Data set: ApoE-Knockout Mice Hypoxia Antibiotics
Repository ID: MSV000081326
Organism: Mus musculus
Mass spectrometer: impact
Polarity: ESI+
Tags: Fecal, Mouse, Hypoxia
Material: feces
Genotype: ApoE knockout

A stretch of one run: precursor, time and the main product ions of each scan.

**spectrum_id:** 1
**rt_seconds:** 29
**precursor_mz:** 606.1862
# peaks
(126.078,8)
(128.046,16)
(131.035,5)
(138.055,3)
(141.019,7)
(154.065,3)
(159.033,7)
(172.072,100)
(173.075,11)
(217.120,9)
(348.103,92)
(349.106,23)

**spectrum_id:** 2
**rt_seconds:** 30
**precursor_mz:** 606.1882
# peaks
(113.022,5)
(126.078,13)
(128.045,19)
(131.033,3)
(141.019,4)
(159.028,5)
(172.072,100)
(173.075,9)
(217.118,11)
(348.103,81)
(349.107,22)
(350.107,4)

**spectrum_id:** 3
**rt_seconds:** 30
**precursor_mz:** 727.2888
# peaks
(121.029,21)
(126.053,14)
(138.052,6)
(144.064,11)
(167.033,31)
(168.064,9)
(172.074,7)
(179.034,16)
(186.076,16)
(196.062,9)
(197.044,24)
(198.051,9)
(199.106,8)
(204.087,19)
(205.088,6)
(214.071,6)
(215.056,14)
(217.119,79)
(218.122,7)
(226.117,6)
(232.078,9)
(238.069,9)
(256.082,10)
(257.113,10)
(272.126,6)
(274.091,100)
(275.094,7)
(292.101,38)
(293.105,12)
(300.154,9)
(318.162,13)
(366.144,6)
(417.204,6)
(495.175,7)
(506.244,38)
(507.255,7)

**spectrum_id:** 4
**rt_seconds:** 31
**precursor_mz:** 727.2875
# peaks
(126.055,13)
(138.053,7)
(144.067,8)
(151.038,13)
(167.034,39)
(168.036,7)
(168.064,11)
(172.060,8)
(178.051,7)
(179.036,10)
(186.076,20)
(196.062,15)
(197.042,27)
(199.104,6)
(204.086,29)
(214.070,13)
(215.054,12)
(217.118,79)
(218.122,14)
(232.081,10)
(256.080,20)
(272.125,6)
(274.091,100)
(275.096,20)
(276.097,6)
(292.102,38)
(300.155,11)
(318.167,17)
(343.165,7)
(366.151,6)
(470.222,8)
(488.237,12)
(495.172,6)
(506.242,34)
(507.245,12)
(709.325,9)

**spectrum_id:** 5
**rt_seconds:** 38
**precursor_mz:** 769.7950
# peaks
(121.027,16)
(126.055,14)
(138.055,17)
(151.037,7)
(166.050,7)
(167.035,22)
(168.040,10)
(168.064,12)
(171.113,7)
(172.117,8)
(178.051,8)
(179.036,14)
(182.046,8)
(186.077,19)
(189.090,6)
(196.063,10)
(197.044,18)
(199.107,18)
(204.087,33)
(214.071,6)
(215.056,10)
(232.082,14)
(256.079,12)
(274.092,100)
(275.096,17)
(276.099,6)
(292.101,36)
(293.108,8)
(367.143,6)
(387.184,7)
(405.198,47)
(406.199,15)
(472.200,7)
(591.266,31)
(592.262,24)
(657.234,6)

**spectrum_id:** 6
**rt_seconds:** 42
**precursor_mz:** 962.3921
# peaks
(84.049,4)
(116.072,6)
(126.056,8)
(138.055,9)
(144.067,7)
(161.089,5)
(167.031,10)
(168.064,9)
(169.066,5)
(179.034,5)
(186.075,34)
(187.076,5)
(189.086,9)
(204.087,100)
(205.090,8)
(215.140,5)
(256.079,5)
(274.092,50)
(275.094,5)
(292.102,32)
(293.102,10)
(306.165,19)
(307.167,8)
(316.097,5)
(348.098,11)
(352.126,4)
(366.138,26)
(368.144,5)
(459.155,6)
(495.179,21)
(496.191,11)
(509.243,9)
(510.238,5)
(657.240,16)
(658.244,6)
(659.238,5)

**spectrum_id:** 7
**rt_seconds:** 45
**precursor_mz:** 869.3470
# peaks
(126.052,6)
(144.066,8)
(151.038,10)
(166.055,6)
(167.034,25)
(168.066,7)
(171.113,11)
(186.077,9)
(196.063,11)
(197.045,25)
(199.109,8)
(204.085,17)
(214.065,7)
(215.054,7)
(217.118,15)
(249.126,8)
(250.117,8)
(256.082,27)
(274.092,100)
(275.095,24)
(292.102,46)
(293.104,10)
(294.102,7)
(318.163,17)
(366.141,14)
(369.178,8)
(387.181,8)
(495.172,6)
(537.229,12)
(555.241,26)
(573.255,31)
(574.250,11)
(603.300,14)
(604.303,7)
(789.360,31)
(790.362,8)

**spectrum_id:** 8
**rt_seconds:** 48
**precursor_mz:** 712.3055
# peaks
(121.029,24)
(123.045,7)
(126.054,6)
(138.055,10)
(142.048,6)
(144.062,7)
(151.039,9)
(167.034,40)
(168.065,8)
(172.060,10)
(175.118,10)
(179.035,16)
(182.045,9)
(184.061,7)
(186.077,20)
(196.062,15)
(197.045,40)
(204.088,17)
(214.070,12)
(215.057,10)
(232.080,14)
(256.080,12)
(259.141,11)
(274.091,100)
(275.093,19)
(292.102,25)
(324.139,8)
(348.099,7)
(366.137,10)
(476.281,61)
(477.285,14)
(478.248,9)
(478.283,6)
(679.360,78)
(680.364,30)
(681.364,7)

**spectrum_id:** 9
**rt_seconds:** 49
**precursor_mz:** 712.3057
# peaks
(103.038,5)
(121.028,16)
(126.054,10)
(138.053,10)
(151.039,11)
(154.051,7)
(166.050,6)
(167.034,29)
(168.065,8)
(172.061,8)
(175.117,8)
(178.051,6)
(179.036,14)
(182.047,7)
(184.059,5)
(186.075,12)
(196.060,15)
(197.044,31)
(204.086,14)
(214.070,13)
(215.056,14)
(232.081,11)
(238.069,6)
(256.080,17)
(259.142,11)
(274.091,100)
(275.096,13)
(292.100,28)
(366.141,7)
(459.257,6)
(476.283,52)
(477.282,16)
(478.253,8)
(679.359,80)
(680.365,19)
(681.366,6)

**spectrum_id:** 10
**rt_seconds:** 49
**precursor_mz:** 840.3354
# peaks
(121.029,14)
(126.056,6)
(154.051,7)
(167.033,18)
(178.049,6)
(179.035,8)
(182.048,4)
(186.075,12)
(196.061,7)
(197.045,13)
(199.108,5)
(204.085,23)
(214.073,12)
(215.055,6)
(217.120,23)
(218.123,6)
(232.080,8)
(256.082,13)
(274.092,100)
(275.094,12)
(292.102,17)
(293.105,5)
(310.134,5)
(328.147,5)
(366.139,8)
(379.160,6)
(470.228,5)
(480.211,14)
(498.219,18)
(499.222,6)
(516.228,10)
(517.228,6)
(622.023,8)
(714.330,6)
(732.339,38)
(733.347,14)

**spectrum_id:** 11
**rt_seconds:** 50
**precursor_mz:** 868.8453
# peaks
(121.030,8)
(126.053,7)
(138.052,7)
(144.064,6)
(166.050,6)
(167.035,15)
(168.065,9)
(172.060,9)
(179.034,12)
(186.078,13)
(196.060,13)
(197.046,16)
(199.109,5)
(201.126,5)
(204.087,24)
(217.117,9)
(247.126,5)
(268.134,5)
(274.092,100)
(275.095,19)
(292.102,27)
(293.107,6)
(318.163,5)
(366.142,6)
(369.172,8)
(387.189,7)
(495.182,8)
(555.241,23)
(556.242,6)
(573.251,26)
(574.252,10)
(575.250,6)
(603.294,14)
(604.299,6)
(789.358,29)
(790.365,8)

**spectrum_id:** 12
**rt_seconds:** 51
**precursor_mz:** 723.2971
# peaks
(126.053,27)
(138.056,27)
(144.064,34)
(151.038,27)
(159.079,16)
(167.034,28)
(168.065,18)
(171.113,22)
(178.053,17)
(186.075,52)
(189.087,18)
(197.044,47)
(199.107,34)
(204.087,100)
(215.054,24)
(217.117,58)
(232.085,17)
(250.119,20)
(256.085,22)
(268.130,18)
(274.092,96)
(275.097,22)
(292.103,23)
(318.167,17)
(366.144,19)
(369.178,43)
(385.173,18)
(432.207,17)
(454.188,21)
(495.185,20)
(537.232,24)
(555.237,25)
(573.250,42)
(574.250,22)
(603.292,32)
(604.291,19)

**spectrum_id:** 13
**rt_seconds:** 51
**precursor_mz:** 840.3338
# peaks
(96.032,11)
(121.028,16)
(138.053,27)
(167.035,23)
(168.066,13)
(172.056,9)
(179.034,11)
(186.077,12)
(187.082,13)
(197.043,15)
(204.087,27)
(215.053,16)
(217.120,37)
(219.137,10)
(238.066,13)
(239.118,12)
(256.078,12)
(274.091,100)
(275.099,25)
(282.143,16)
(292.102,24)
(310.134,10)
(316.089,9)
(361.154,13)
(366.137,16)
(393.124,9)
(426.150,9)
(435.168,9)
(470.229,11)
(480.207,27)
(498.216,26)
(502.278,9)
(564.037,10)
(679.381,10)
(732.341,43)
(733.339,22)

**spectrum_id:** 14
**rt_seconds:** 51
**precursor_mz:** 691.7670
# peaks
(121.027,28)
(125.026,8)
(126.054,22)
(138.053,16)
(167.034,22)
(168.066,10)
(178.049,8)
(179.033,13)
(182.044,7)
(184.062,10)
(186.075,37)
(189.085,12)
(196.060,10)
(197.044,31)
(199.076,10)
(201.123,9)
(204.087,52)
(205.085,7)
(209.065,8)
(214.073,15)
(217.087,7)
(217.120,18)
(219.135,24)
(232.082,9)
(256.083,18)
(274.091,100)
(275.088,7)
(275.103,7)
(292.105,30)
(293.109,8)
(300.116,11)
(381.175,11)
(417.199,10)
(435.208,27)
(436.200,15)
(495.178,8)

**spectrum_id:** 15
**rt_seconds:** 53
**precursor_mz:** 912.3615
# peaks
(121.026,8)
(126.052,4)
(136.039,4)
(138.052,6)
(150.055,6)
(151.037,4)
(154.054,5)
(166.045,5)
(167.035,16)
(168.068,6)
(179.034,9)
(186.076,8)
(196.059,7)
(197.043,13)
(204.086,19)
(214.074,9)
(215.056,10)
(217.118,5)
(232.080,7)
(256.084,14)
(274.092,100)
(275.095,11)
(292.102,26)
(293.108,4)
(366.138,7)
(369.178,8)
(603.290,10)
(604.296,5)
(624.258,5)
(642.270,15)
(643.272,6)
(657.229,4)
(660.282,29)
(661.284,4)
(876.395,29)
(877.391,15)

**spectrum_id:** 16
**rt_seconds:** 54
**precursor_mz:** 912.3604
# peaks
(121.027,5)
(126.055,6)
(138.055,5)
(144.064,5)
(150.054,5)
(167.034,28)
(168.065,6)
(179.034,9)
(184.059,6)
(186.075,20)
(196.063,5)
(197.045,15)
(199.103,5)
(204.061,6)
(204.087,17)
(214.069,8)
(215.056,9)
(217.119,13)
(232.077,5)
(256.081,9)
(274.091,100)
(275.098,10)
(292.101,28)
(366.136,6)
(369.176,5)
(387.180,7)
(472.199,5)
(495.174,5)
(603.299,12)
(624.263,7)
(642.276,11)
(660.281,29)
(661.285,6)
(858.369,5)
(876.391,38)
(877.392,17)

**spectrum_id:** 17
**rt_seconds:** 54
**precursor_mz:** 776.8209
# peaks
(123.044,6)
(126.055,8)
(138.056,10)
(151.038,6)
(167.035,23)
(168.037,7)
(179.033,8)
(186.075,18)
(189.127,7)
(197.044,20)
(201.125,11)
(204.087,20)
(205.090,6)
(214.074,8)
(215.055,6)
(229.118,14)
(232.082,11)
(256.082,12)
(257.085,6)
(270.144,6)
(274.092,100)
(275.092,12)
(292.102,29)
(377.204,6)
(381.177,6)
(399.187,17)
(417.198,12)
(488.269,9)
(498.256,15)
(499.262,7)
(516.263,13)
(517.272,7)
(587.305,9)
(605.314,34)
(606.317,12)
(657.236,8)

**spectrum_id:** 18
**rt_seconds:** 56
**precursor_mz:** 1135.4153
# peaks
(126.055,11)
(138.055,25)
(144.064,9)
(151.040,9)
(163.061,9)
(167.035,19)
(168.065,33)
(179.036,9)
(186.075,23)
(197.046,11)
(204.086,94)
(205.087,10)
(208.058,6)
(214.069,6)
(215.055,10)
(256.084,12)
(274.049,5)
(274.092,100)
(275.096,13)
(292.102,43)
(293.104,7)
(366.138,65)
(367.142,8)
(524.222,6)
(529.194,6)
(569.211,7)
(657.234,19)
(658.233,12)
(690.239,7)
(755.285,6)
(852.295,5)
(857.326,18)
(874.345,5)
(893.312,6)
(1077.435,8)
(1078.420,7)

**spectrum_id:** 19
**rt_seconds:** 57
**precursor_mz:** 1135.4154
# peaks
(121.028,6)
(126.056,5)
(127.041,4)
(138.055,25)
(139.055,6)
(163.057,5)
(167.033,19)
(168.066,36)
(179.035,6)
(186.075,16)
(197.044,17)
(204.037,5)
(204.086,99)
(205.090,13)
(214.077,7)
(215.054,8)
(256.079,8)
(274.092,100)
(275.098,15)
(292.102,50)
(293.103,11)
(366.137,62)
(367.144,12)
(453.157,5)
(528.188,10)
(529.192,5)
(632.254,4)
(650.235,5)
(657.233,19)
(658.232,5)
(690.243,8)
(755.294,5)
(857.323,8)
(858.327,4)
(874.348,12)
(1077.417,8)

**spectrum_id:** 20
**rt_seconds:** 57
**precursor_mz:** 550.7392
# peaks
(58.942,8)
(84.040,9)
(110.062,8)
(121.027,21)
(126.054,10)
(136.041,12)
(138.054,9)
(144.067,10)
(167.034,14)
(173.091,9)
(179.033,22)
(184.108,14)
(185.089,20)
(186.073,10)
(196.060,16)
(197.040,11)
(202.076,12)
(204.087,19)
(206.090,12)
(214.076,8)
(215.055,14)
(215.139,100)
(230.116,16)
(232.076,8)
(247.122,8)
(274.091,13)
(275.091,11)
(276.096,11)
(279.122,9)
(292.108,10)
(333.087,9)
(409.205,10)
(426.233,13)
(427.233,11)
(444.243,15)
(494.004,8)

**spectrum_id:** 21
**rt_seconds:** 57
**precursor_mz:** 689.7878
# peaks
(112.038,5)
(121.028,16)
(126.054,17)
(138.057,7)
(144.066,10)
(152.072,7)
(166.051,9)
(167.033,31)
(168.065,10)
(179.033,13)
(182.044,8)
(186.077,23)
(196.061,9)
(197.045,41)
(201.123,13)
(204.087,29)
(214.071,11)
(215.054,13)
(217.119,10)
(219.134,19)
(232.082,11)
(254.112,7)
(256.082,19)
(274.092,100)
(275.096,13)
(292.103,30)
(293.105,6)
(300.117,14)
(335.172,5)
(366.139,8)
(371.191,6)
(381.176,5)
(399.187,10)
(417.200,9)
(435.206,29)
(436.211,6)

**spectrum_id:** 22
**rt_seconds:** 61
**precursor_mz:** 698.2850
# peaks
(116.072,10)
(121.027,11)
(126.057,23)
(144.063,13)
(145.071,14)
(151.037,14)
(154.051,9)
(166.052,15)
(167.034,57)
(169.051,9)
(169.069,11)
(172.064,10)
(179.035,20)
(186.076,28)
(187.143,15)
(196.057,20)
(197.045,28)
(204.086,45)
(214.075,16)
(215.057,14)
(215.140,34)
(216.101,16)
(217.083,23)
(232.080,17)
(234.109,28)
(235.107,9)
(238.073,10)
(256.079,32)
(274.092,100)
(275.097,18)
(276.105,15)
(292.100,30)
(293.107,12)
(444.246,9)
(448.241,33)
(495.178,10)

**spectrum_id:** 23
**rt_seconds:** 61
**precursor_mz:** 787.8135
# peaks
(121.028,17)
(126.055,13)
(138.056,19)
(151.036,12)
(167.033,41)
(168.065,9)
(172.065,8)
(179.036,10)
(186.077,22)
(189.119,11)
(196.057,8)
(197.045,22)
(204.085,32)
(214.068,10)
(215.056,14)
(229.112,8)
(256.080,12)
(270.142,8)
(274.093,100)
(275.097,20)
(288.156,13)
(292.102,27)
(314.083,17)
(341.179,8)
(377.201,8)
(381.181,14)
(399.188,8)
(400.183,10)
(417.197,12)
(476.140,21)
(488.262,8)
(498.257,13)
(516.262,18)
(605.315,27)
(606.312,19)
(627.297,13)

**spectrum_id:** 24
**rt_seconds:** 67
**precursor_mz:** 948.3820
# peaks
(97.032,9)
(126.054,14)
(138.058,20)
(144.068,15)
(149.026,10)
(157.081,9)
(167.035,13)
(179.033,16)
(182.047,13)
(186.080,14)
(196.064,14)
(197.043,12)
(204.085,30)
(205.096,15)
(214.076,9)
(215.057,22)
(217.121,25)
(229.121,11)
(230.002,9)
(232.085,11)
(256.084,13)
(274.092,100)
(275.095,17)
(281.035,14)
(292.100,53)
(452.227,11)
(455.238,9)
(495.188,11)
(553.212,9)
(603.295,9)
(695.309,9)
(713.306,10)
(713.394,10)
(714.306,10)
(731.315,20)
(732.322,11)

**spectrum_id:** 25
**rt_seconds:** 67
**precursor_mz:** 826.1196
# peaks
(121.020,4)
(134.033,4)
(146.061,6)
(148.038,3)
(168.048,3)
(188.070,50)
(189.072,6)
(204.086,9)
(205.099,16)
(206.109,6)
(292.120,3)
(477.994,3)
(518.260,3)
(540.007,8)
(572.144,3)
(598.271,3)
(621.567,3)
(622.029,100)
(622.936,5)
(623.032,29)
(624.085,4)

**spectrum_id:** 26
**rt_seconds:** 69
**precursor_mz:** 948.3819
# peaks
(126.057,9)
(138.053,20)
(145.054,10)
(151.036,10)
(167.033,15)
(186.076,29)
(188.076,11)
(197.047,12)
(199.072,8)
(204.081,31)
(217.115,12)
(256.078,9)
(274.090,100)
(275.093,10)
(292.103,56)
(294.114,10)
(298.095,9)
(345.148,8)
(367.144,12)
(388.106,8)
(388.208,12)
(451.054,8)
(495.194,8)
(498.038,11)
(521.220,8)
(525.238,11)
(579.278,9)
(603.292,9)
(631.271,9)
(640.491,11)
(696.208,8)
(713.299,10)
(731.286,10)
(731.324,9)
(732.329,13)
(789.365,8)

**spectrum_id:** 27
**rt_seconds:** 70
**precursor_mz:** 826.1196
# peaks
(138.053,4)
(146.062,10)
(168.064,4)
(188.071,46)
(189.076,7)
(190.073,3)
(204.085,3)
(205.097,11)
(206.100,7)
(233.149,4)
(274.095,3)
(355.194,3)
(376.124,4)
(383.139,4)
(398.961,3)
(436.215,5)
(528.026,4)
(539.994,4)
(540.021,4)
(622.027,100)
(623.028,14)
(624.037,4)

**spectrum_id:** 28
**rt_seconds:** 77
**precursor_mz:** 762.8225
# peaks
(99.045,10)
(108.049,12)
(121.033,15)
(126.055,27)
(138.052,25)
(151.040,13)
(167.035,22)
(168.065,13)
(172.060,15)
(182.052,12)
(184.060,10)
(189.119,11)
(197.043,35)
(204.086,16)
(205.096,12)
(214.069,14)
(215.056,12)
(270.147,13)
(274.091,100)
(291.168,10)
(292.105,36)
(314.100,10)
(316.101,15)
(324.143,10)
(343.158,14)
(366.141,11)
(424.228,11)
(432.251,12)
(442.231,10)
(460.238,15)
(469.182,12)
(495.182,11)
(559.300,18)
(577.317,31)
(578.323,15)
(580.164,11)

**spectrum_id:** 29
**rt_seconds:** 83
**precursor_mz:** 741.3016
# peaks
(100.069,12)
(116.074,12)
(121.028,15)
(126.056,19)
(150.050,14)
(152.068,14)
(167.034,20)
(189.069,12)
(189.087,12)
(197.047,36)
(201.123,17)
(204.088,22)
(209.063,12)
(229.117,16)
(232.081,16)
(233.087,12)
(256.078,32)
(274.091,100)
(289.168,12)
(290.087,12)
(292.100,39)
(303.022,13)
(304.098,12)
(306.161,23)
(307.170,15)
(309.114,16)
(312.193,13)
(324.138,33)
(381.168,14)
(399.185,22)
(418.200,13)
(495.191,14)
(534.276,51)
(535.252,15)
(535.287,26)
(622.024,15)

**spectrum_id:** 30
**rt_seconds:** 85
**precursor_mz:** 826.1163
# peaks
(126.057,4)
(133.090,5)
(134.060,6)
(138.055,6)
(145.084,5)
(146.060,8)
(151.082,5)
(171.062,4)
(172.058,5)
(186.080,5)
(188.071,42)
(189.072,16)
(190.067,5)
(194.003,5)
(204.082,6)
(205.098,23)
(206.103,9)
(209.091,4)
(238.081,4)
(270.078,4)
(274.091,4)
(307.105,7)
(310.086,4)
(324.135,11)
(334.138,5)
(347.197,6)
(369.117,4)
(419.652,6)
(561.156,4)
(621.319,6)
(622.031,100)
(623.032,22)
(624.016,4)
(652.531,4)
(691.937,5)
(716.195,6)

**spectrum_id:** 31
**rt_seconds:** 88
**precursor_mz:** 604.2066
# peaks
(96.044,12)
(106.064,55)
(116.069,14)
(126.054,10)
(128.050,16)
(134.060,14)
(146.061,9)
(147.093,20)
(151.084,21)
(158.049,9)
(160.042,28)
(166.054,10)
(173.047,13)
(174.058,46)
(175.086,24)
(176.047,21)
(186.077,13)
(189.067,19)
(191.083,24)
(204.088,10)
(210.094,17)
(250.093,11)
(252.093,11)
(261.103,17)
(273.118,11)
(278.127,15)
(279.119,35)
(289.105,13)
(307.111,98)
(308.109,24)
(309.114,13)
(324.139,100)
(325.135,39)
(326.139,16)
(368.123,17)
(574.103,11)

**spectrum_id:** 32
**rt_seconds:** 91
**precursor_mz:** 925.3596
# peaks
(106.067,12)
(126.055,7)
(138.056,8)
(144.070,7)
(160.041,16)
(168.069,9)
(169.071,7)
(174.056,10)
(175.086,27)
(186.078,16)
(191.084,11)
(201.121,7)
(204.087,20)
(209.092,12)
(261.109,11)
(274.093,35)
(279.119,12)
(292.101,23)
(293.107,9)
(306.166,11)
(307.110,37)
(308.109,12)
(324.137,100)
(325.144,25)
(366.137,9)
(367.134,7)
(368.128,31)
(399.190,9)
(495.178,11)
(528.302,23)
(534.274,34)
(535.272,10)
(657.240,9)
(737.359,9)
(790.373,7)
(922.019,10)

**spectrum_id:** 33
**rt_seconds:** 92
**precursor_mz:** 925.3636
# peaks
(106.064,9)
(126.055,9)
(138.055,10)
(147.095,8)
(151.087,10)
(160.043,9)
(174.056,18)
(175.087,10)
(186.075,17)
(189.071,14)
(191.086,24)
(197.047,13)
(204.086,34)
(205.092,16)
(209.094,14)
(214.071,9)
(217.119,11)
(262.094,9)
(274.093,39)
(279.084,8)
(279.114,11)
(292.103,28)
(306.168,9)
(307.111,51)
(324.138,100)
(325.139,15)
(366.137,14)
(368.126,23)
(399.187,13)
(495.185,8)
(496.187,11)
(528.300,8)
(534.276,51)
(535.277,15)
(657.239,9)
(737.345,9)

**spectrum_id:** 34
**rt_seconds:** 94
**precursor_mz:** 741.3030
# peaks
(121.027,10)
(126.055,10)
(138.055,6)
(150.056,5)
(151.039,7)
(161.089,5)
(167.034,29)
(179.033,10)
(186.076,11)
(189.088,17)
(196.061,7)
(197.045,24)
(201.122,10)
(204.087,20)
(214.069,9)
(215.056,8)
(219.132,6)
(229.118,17)
(232.081,7)
(256.080,17)
(270.145,6)
(274.092,100)
(275.096,13)
(288.153,5)
(292.102,28)
(306.165,13)
(316.149,8)
(366.138,6)
(399.189,13)
(417.197,7)
(435.206,5)
(495.179,5)
(498.257,9)
(516.267,9)
(534.275,38)
(535.279,11)

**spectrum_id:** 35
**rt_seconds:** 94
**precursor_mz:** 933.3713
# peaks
(96.044,12)
(167.035,15)
(174.063,15)
(179.034,25)
(182.044,14)
(186.076,17)
(196.058,16)
(197.043,13)
(204.088,24)
(217.119,23)
(256.084,22)
(273.123,12)
(274.029,12)
(274.092,100)
(275.096,22)
(292.103,33)
(298.087,12)
(316.101,41)
(317.114,11)
(324.136,21)
(334.115,17)
(355.160,11)
(359.187,15)
(366.140,14)
(454.188,11)
(603.304,20)
(624.260,16)
(642.265,21)
(643.261,11)
(660.282,29)
(661.280,12)
(732.337,11)
(840.356,11)
(841.395,11)
(876.390,32)
(877.398,17)

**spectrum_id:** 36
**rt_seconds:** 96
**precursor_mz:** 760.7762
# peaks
(121.028,18)
(126.052,26)
(138.056,25)
(139.029,14)
(151.037,16)
(167.034,37)
(173.091,17)
(179.035,31)
(186.078,18)
(189.087,28)
(196.061,43)
(197.045,28)
(198.050,13)
(204.088,62)
(214.069,16)
(215.053,14)
(229.116,15)
(256.078,28)
(260.117,14)
(274.092,100)
(275.095,16)
(288.153,19)
(292.102,38)
(306.166,20)
(316.103,43)
(316.148,16)
(324.133,16)
(332.128,16)
(357.175,15)
(381.173,17)
(399.182,24)
(417.191,13)
(516.257,17)
(534.276,19)
(537.195,14)
(578.282,16)

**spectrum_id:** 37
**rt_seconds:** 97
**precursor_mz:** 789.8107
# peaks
(121.027,9)
(126.055,8)
(138.054,5)
(144.065,8)
(166.049,9)
(167.034,19)
(168.044,6)
(168.069,5)
(179.034,14)
(186.075,14)
(196.063,6)
(197.043,21)
(198.048,6)
(204.087,25)
(205.087,5)
(214.072,16)
(215.056,8)
(227.102,11)
(229.117,8)
(232.083,7)
(247.129,5)
(256.079,13)
(274.092,100)
(275.093,11)
(276.098,6)
(288.118,5)
(292.102,24)
(344.180,56)
(345.182,11)
(366.137,7)
(413.202,5)
(431.213,13)
(496.205,6)
(613.286,7)
(631.291,25)
(632.293,10)

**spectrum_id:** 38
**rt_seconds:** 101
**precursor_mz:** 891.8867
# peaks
(126.055,27)
(138.055,38)
(144.066,34)
(167.036,5)
(168.066,20)
(169.048,6)
(179.032,7)
(182.050,6)
(186.076,61)
(187.080,7)
(197.046,7)
(204.051,7)
(204.086,100)
(205.091,10)
(217.117,6)
(274.093,17)
(292.102,10)
(307.110,6)
(324.138,8)
(325.145,8)
(366.139,49)
(367.135,9)
(472.241,42)
(473.243,16)
(474.229,5)
(512.201,9)
(513.197,5)
(559.274,8)
(629.316,5)
(666.352,7)
(675.328,6)
(684.358,9)
(685.347,5)
(759.387,27)
(760.389,16)
(761.384,7)

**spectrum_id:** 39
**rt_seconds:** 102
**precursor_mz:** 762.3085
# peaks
(121.030,15)
(123.047,9)
(126.054,22)
(138.053,19)
(144.067,13)
(151.040,14)
(167.034,26)
(168.066,15)
(178.049,11)
(179.033,31)
(182.045,14)
(184.061,11)
(186.073,26)
(189.086,20)
(196.059,9)
(197.046,37)
(201.124,13)
(204.086,38)
(214.070,11)
(215.061,13)
(229.118,22)
(256.082,13)
(270.144,9)
(274.092,100)
(275.097,25)
(292.104,22)
(306.165,18)
(316.103,58)
(317.108,14)
(334.112,14)
(366.134,9)
(399.183,13)
(417.200,18)
(516.265,14)
(534.276,32)
(535.281,10)

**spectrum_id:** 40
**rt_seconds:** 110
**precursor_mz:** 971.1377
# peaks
(106.065,25)
(160.043,11)
(174.055,15)
(192.048,19)
(333.090,4)
(350.116,31)
(351.119,6)
(622.028,100)
(623.030,14)
